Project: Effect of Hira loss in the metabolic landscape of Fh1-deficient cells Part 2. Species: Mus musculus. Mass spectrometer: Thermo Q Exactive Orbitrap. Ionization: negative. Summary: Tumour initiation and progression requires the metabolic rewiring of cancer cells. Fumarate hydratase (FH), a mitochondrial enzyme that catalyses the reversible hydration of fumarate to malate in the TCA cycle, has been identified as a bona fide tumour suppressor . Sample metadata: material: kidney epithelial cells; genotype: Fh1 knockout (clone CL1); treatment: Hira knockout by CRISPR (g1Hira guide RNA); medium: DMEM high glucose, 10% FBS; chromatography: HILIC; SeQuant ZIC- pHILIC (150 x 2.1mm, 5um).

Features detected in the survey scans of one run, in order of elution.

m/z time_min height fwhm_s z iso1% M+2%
225.055 5.23 4.0e5 28 1 9 -
534.130 5.23 9.8e4 26 - - -
256.094 5.25 3.3e5 24 1 15 -
323.042 5.25 1.7e5 24 - - -
285.094 5.25 1.6e5 20 - - -
139.007 5.25 1.3e5 53 - - -
194.906 5.25 1.1e5 44 - - -
96.970 5.27 6.3e5 13 - - -
424.173 5.27 4.0e5 14 1 22 -
377.048 5.27 2.6e5 18 1 17 -
226.084 5.27 1.3e5 21 - - -
445.129 5.27 1.0e5 15 - - -
407.173 5.29 1.2e6 14 1 25 4
640.243 5.29 6.1e5 19 1 33 11
306.077 5.29 2.7e5 28 - - -
458.215 5.29 1.4e5 48 - - -
851.332 5.29 1.2e5 23 - - -
204.080 5.29 1.1e5 19 - - -
426.190 5.29 1.0e5 13 - - -
116.051 5.31 2.6e5 19 - - -
655.227 5.31 2.2e5 15 1 40 -
301.060 5.31 1.3e5 16 - - -
215.067 5.31 1.2e5 21 - - -
203.091 5.31 1.1e5 14 - - -
349.126 5.31 9.7e4 47 - - -
283.079 5.33 3.9e5 29 1 15 -
255.110 5.33 1.2e5 23 - - -
273.077 5.33 9.7e4 25 - - -
138.020 5.35 8.9e5 11 - - -
225.065 5.35 6.8e5 28 - - -
222.098 5.35 2.0e5 24 - - -
155.046 5.35 1.7e5 38 - - -
94.981 5.38 1.1e6 20 - - -
451.137 5.38 1.1e5 21 - - -
219.167 5.38 1.0e5 126 - - -
392.127 5.42 1.7e5 35 - - -
378.116 5.42 1.6e5 20 - - -
274.105 5.42 1.5e5 25 - - -
94.981 5.46 1.1e6 6 - - -
113.036 5.46 5.8e5 33 - - -
265.057 5.46 1.4e5 30 - - -
436.153 5.46 1.1e5 33 - - -
85.030 5.48 5.6e5 64 - - -
137.036 5.50 2.6e5 43 - - -
309.059 5.54 1.4e5 18 - - -
242.078 5.56 1.3e5 16 - - -
389.158 5.59 1.2e5 24 - - -
180.034 5.61 6.0e5 30 1 8 6
115.040 5.61 4.1e5 18 - - -
146.082 5.73 3.9e5 24 1 7 -
401.124 5.73 9.3e4 29 - - -
259.130 5.75 1.1e5 57 - - -
222.098 5.88 2.3e5 21 - - -
169.066 5.90 9.6e4 165 - - -
103.999 5.92 3.9e5 15 - - -
390.189 5.92 1.9e5 37 1 32 -
144.030 5.92 1.2e5 35 - - -
215.023 5.92 1.1e5 23 - - -
173.057 5.94 1.9e5 39 - - -
116.085 5.96 1.6e5 9 - - -
164.093 5.96 1.4e5 16 - - -
116.059 5.96 1.3e5 5 - - -
285.094 5.96 1.0e5 19 - - -
149.046 5.96 9.6e4 24 - - -
73.030 5.99 7.3e5 83 1 4 -
386.183 5.99 1.7e5 39 1 23 -
115.921 6.01 1.2e5 35 - - -
215.047 6.01 1.2e5 45 - - -
296.074 6.03 4.3e5 19 - - -
116.080 6.03 2.3e5 98 - - -
256.060 6.03 1.7e5 25 - - -
403.184 6.03 1.3e5 15 - - -
467.184 6.05 1.4e5 23 1 26 -
206.067 6.07 4.0e5 34 - - -
381.204 6.07 2.9e5 41 - - -
152.996 6.07 2.9e5 38 - - -
187.061 6.07 9.4e4 146 - - -
233.078 6.09 5.3e5 21 1 12 -
143.046 6.09 3.0e5 18 - - -
172.958 6.09 2.4e5 29 - - -
250.037 6.09 2.2e5 83 - - -
105.019 6.09 2.1e5 47 - - -
355.098 6.09 2.0e5 78 - - -
201.077 6.09 1.9e5 64 - - -
269.055 6.09 1.5e5 16 - - -
117.069 6.09 1.4e5 23 - - -
145.123 6.09 1.3e5 180 - - -
315.002 6.09 1.2e5 14 - - -
328.156 6.09 1.1e5 44 - - -
123.902 6.09 9.9e4 79 - - -
313.005 6.09 9.2e4 18 - - -
171.066 6.11 8.8e5 55 1 9 -
377.143 6.11 3.0e5 87 1 14 13
175.072 6.11 2.9e5 35 - - -
116.929 6.11 2.9e5 135 - - -
106.041 6.11 2.7e5 8 - - -
156.067 6.11 2.3e5 64 - - -
83.025 6.11 2.1e5 9 - - -
342.135 6.11 1.0e5 34 - - -
138.020 6.13 8.9e5 26 - - -
116.068 6.13 2.3e5 15 - - -
164.035 6.13 1.6e5 146 - - -
272.019 6.13 1.3e5 54 - - -
87.009 6.15 4.5e5 36 - - -
206.047 6.15 3.7e5 86 - - -
118.051 6.15 2.7e5 73 - - -
123.116 6.15 2.5e5 21 - - -
171.078 6.15 1.8e5 35 - - -
133.087 6.15 1.5e5 178 - - -
235.122 6.15 1.1e5 33 - - -
265.148 6.15 1.1e5 39 - - -
219.164 6.17 1.3e5 142 - - -
260.129 6.17 1.3e5 34 - - -
307.167 6.19 1.2e5 50 - - -
168.078 6.19 1.2e5 28 - - -
138.020 6.24 9.0e5 10 - - -
216.099 6.24 1.4e5 53 - - -
240.144 6.28 1.0e5 150 - - -
268.140 6.30 1.0e5 11 - - -
149.046 6.32 1.1e5 20 - - -
187.038 6.34 1.1e5 18 - - -
362.150 6.36 2.0e5 18 - - -
280.104 6.36 9.2e4 19 - - -
149.046 6.38 9.7e4 10 - - -
310.120 6.38 9.5e4 14 - - -
94.981 6.40 1.1e6 6 - - -
78.919 6.40 6.3e5 8 - - -
321.167 6.40 4.1e5 18 1 18 -
389.194 6.40 2.7e5 19 - - -
80.917 6.43 7.0e5 8 - - -
311.116 6.43 3.4e5 14 - - -
266.125 6.43 1.8e5 16 - - -
214.057 6.43 1.4e5 21 - - -
173.043 6.45 1.4e5 20 - - -
199.134 6.45 9.7e4 164 - - -
94.981 6.51 1.1e6 6 - - -
230.987 6.57 8.5e5 19 1 6 101
103.999 6.57 4.0e5 39 - - -
169.850 6.57 1.5e5 29 - - -
267.963 6.57 1.1e5 29 - - -
103.999 6.66 3.5e5 10 - - -
300.009 6.66 3.2e5 34 1 9 95
295.084 6.66 1.1e5 15 - - -
102.064 6.68 5.1e5 109 - - -
564.041 6.70 1.1e5 24 - - -
290.007 6.72 2.7e5 32 - - -
134.061 6.74 3.0e5 79 - - -
222.765 6.74 1.1e5 23 - - -
182.825 6.74 1.0e5 23 - - -
140.919 6.76 7.8e5 26 - - -
142.917 6.76 7.0e5 29 - - -
566.039 6.76 1.9e5 26 1 29 55
252.884 6.76 1.6e5 28 - - -
178.844 6.76 1.2e5 21 - - -
167.851 6.76 1.1e5 28 - - -
248.973 6.78 2.7e5 369 - - -
292.005 6.78 2.7e5 29 1 10 -
461.130 6.78 1.5e5 33 - - -
463.128 6.78 1.3e5 37 - - -
269.961 6.78 1.0e5 26 - - -
94.981 6.80 1.1e6 19 - - -
254.882 6.82 1.5e5 28 - - -
223.134 6.82 1.1e5 175 - - -
138.020 6.85 8.9e5 26 - - -
85.030 6.85 6.0e5 63 - - -
180.842 6.85 1.1e5 24 - - -
282.085 6.89 1.2e5 20 - - -
123.902 6.91 9.2e4 16 - - -
213.784 6.97 1.1e5 9 - - -
319.049 6.97 1.0e5 32 - - -
224.013 6.99 2.0e5 11 - - -
116.072 7.01 7.5e5 30 - - -
484.115 7.01 1.7e5 13 1 26 92
103.999 7.03 3.5e5 16 - - -
94.981 7.06 9.5e5 14 - - -
171.832 7.06 1.7e5 24 - - -
169.834 7.08 3.6e5 23 - - -
167.837 7.08 2.9e5 30 - - -
132.900 7.08 1.0e5 21 - - -
132.067 7.08 9.3e4 25 - - -
136.892 7.10 5.4e5 56 - - -
80.916 7.10 3.7e5 10 - - -
154.037 7.10 2.5e5 34 - - -
135.895 7.10 2.1e5 56 - - -
92.928 7.14 5.5e5 9 - - -
304.016 7.14 4.1e5 28 - - -
78.919 7.14 2.8e5 9 - - -
363.972 7.14 2.0e5 21 - - -
517.101 7.14 1.0e5 29 - - -
306.013 7.16 2.8e5 25 - - -
73.030 7.18 5.9e5 6 - - -
261.984 7.20 1.0e5 21 - - -
138.020 7.22 8.2e5 68 - - -
92.928 7.22 7.1e5 5 - - -
85.030 7.22 4.8e5 56 1 5 -
149.046 7.22 1.0e5 5 - - -
476.142 7.22 9.7e4 20 - - -
134.865 7.24 2.4e5 52 - - -
417.189 7.24 2.3e5 19 - - -
361.975 7.24 1.7e5 19 - - -
